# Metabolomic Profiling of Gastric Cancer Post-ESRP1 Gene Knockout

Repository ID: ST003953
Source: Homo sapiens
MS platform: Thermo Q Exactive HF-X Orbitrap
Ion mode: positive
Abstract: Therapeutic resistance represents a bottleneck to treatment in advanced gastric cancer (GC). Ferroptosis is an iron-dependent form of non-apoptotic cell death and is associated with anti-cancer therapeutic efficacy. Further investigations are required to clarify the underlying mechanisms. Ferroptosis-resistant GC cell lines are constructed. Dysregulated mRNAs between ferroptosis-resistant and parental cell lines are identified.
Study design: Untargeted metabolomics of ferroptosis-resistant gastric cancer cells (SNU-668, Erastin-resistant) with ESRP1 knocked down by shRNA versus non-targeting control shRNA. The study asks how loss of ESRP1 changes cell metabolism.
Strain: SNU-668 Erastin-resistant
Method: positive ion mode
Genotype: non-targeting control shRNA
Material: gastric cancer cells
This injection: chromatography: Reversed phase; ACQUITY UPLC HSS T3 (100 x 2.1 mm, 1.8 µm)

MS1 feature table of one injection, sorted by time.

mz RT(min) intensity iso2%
174.9917 0.69 2.3e6 -
210.9848 0.69 1.9e6 -
118.0913 0.69 1.3e6 -
88.0761 0.70 5.7e6 -
254.1242 0.70 2.4e6 -
81.0703 0.70 2.0e6 -
161.0112 0.70 2.0e6 -
85.1016 0.70 1.2e6 -
177.0241 0.70 1.3e7 -
136.0755 0.70 5.7e6 -
131.0188 0.70 2.0e6 -
178.0244 0.70 1.6e6 -
118.0814 0.70 1.1e6 -
137.0375 0.70 9.8e5 -
87.0444 0.70 8.0e5 -
80.0499 0.71 1.3e7 -
82.0655 0.71 6.4e6 -
166.9954 0.72 1.0e6 -
301.0161 0.72 8.5e5 -
175.0448 0.72 8.0e5 -
160.0141 0.73 1.7e6 -
156.9744 0.73 1.3e6 -
128.0192 0.74 5.7e6 -
121.0648 0.74 5.2e6 -
112.0507 0.74 2.1e6 -
324.0582 0.74 1.3e6 -
158.1174 0.74 9.6e5 -
103.1120 0.74 7.7e6 -
152.0566 0.74 4.6e6 -
119.0856 0.74 3.4e6 -
136.0617 0.74 2.9e6 -
370.0513 0.74 2.4e6 -
230.1131 0.74 1.4e6 -
687.0795 0.74 9.9e5 -
208.6158 0.74 8.6e5 -
386.0253 0.74 8.6e5 -
113.0347 0.75 1.0e7 6
386.0461 0.75 5.0e6 -
333.0527 0.75 3.2e6 -
665.0964 0.75 3.0e6 -
402.0203 0.75 2.6e6 -
428.0358 0.75 2.2e6 -
127.0389 0.75 1.5e6 -
203.1387 0.75 1.4e6 -
214.0107 0.75 1.4e6 -
205.0283 0.75 8.4e5 -
346.0463 0.76 6.5e6 -
198.0370 0.76 5.6e6 -
124.0392 0.76 2.7e6 -
176.0551 0.76 2.5e6 -
87.0267 0.76 2.1e6 -
221.0502 0.76 1.4e6 -
137.0157 0.76 1.3e6 -
203.0397 0.76 9.3e5 -
151.0614 0.77 1.4e7 -
104.0531 0.77 1.1e7 -
152.0538 0.77 9.4e6 -
102.0916 0.77 5.5e6 -
148.0424 0.77 5.1e6 -
172.0400 0.77 3.8e6 -
200.0400 0.77 3.6e6 -
286.0961 0.77 3.5e6 -
137.0393 0.77 2.0e6 -
137.0745 0.77 1.8e6 -
368.0281 0.77 1.6e6 -
96.0446 0.77 8.2e5 -
101.0599 0.77 1.1e6 -
107.0493 0.77 9.7e5 -
330.0720 0.78 1.2e7 4
82.0655 0.78 9.7e6 -
179.0481 0.78 1.5e6 -
82.5375 0.79 3.2e6 -
352.0539 0.79 1.7e6 -
123.0807 0.79 1.2e6 -
124.0523 0.79 1.0e6 -
233.0584 0.79 1.0e6 -
107.0399 0.79 9.2e5 -
132.0956 0.79 8.5e5 -
123.0606 0.80 1.1e6 -
564.0489 0.82 8.2e5 -
124.0586 0.84 1.0e7 -
136.0756 0.84 9.5e6 -
224.1276 0.84 5.3e6 -
137.0406 0.84 4.3e6 -
182.1034 0.84 1.4e6 -
137.0537 0.84 1.4e6 -
542.0669 0.84 1.2e6 -
664.1153 0.84 8.0e6 -
128.0192 0.84 7.7e6 -
332.5609 0.84 5.9e6 -
82.0656 0.85 1.1e7 -
137.0159 0.85 3.1e6 -
175.1075 0.85 2.2e6 -
686.0976 0.85 1.6e6 -
137.0728 0.85 1.4e6 -
84.0668 0.85 1.0e6 -
85.0845 0.86 6.9e6 -
290.1338 0.86 1.1e6 -
259.0932 0.87 2.1e6 -
223.0310 0.87 9.5e5 -
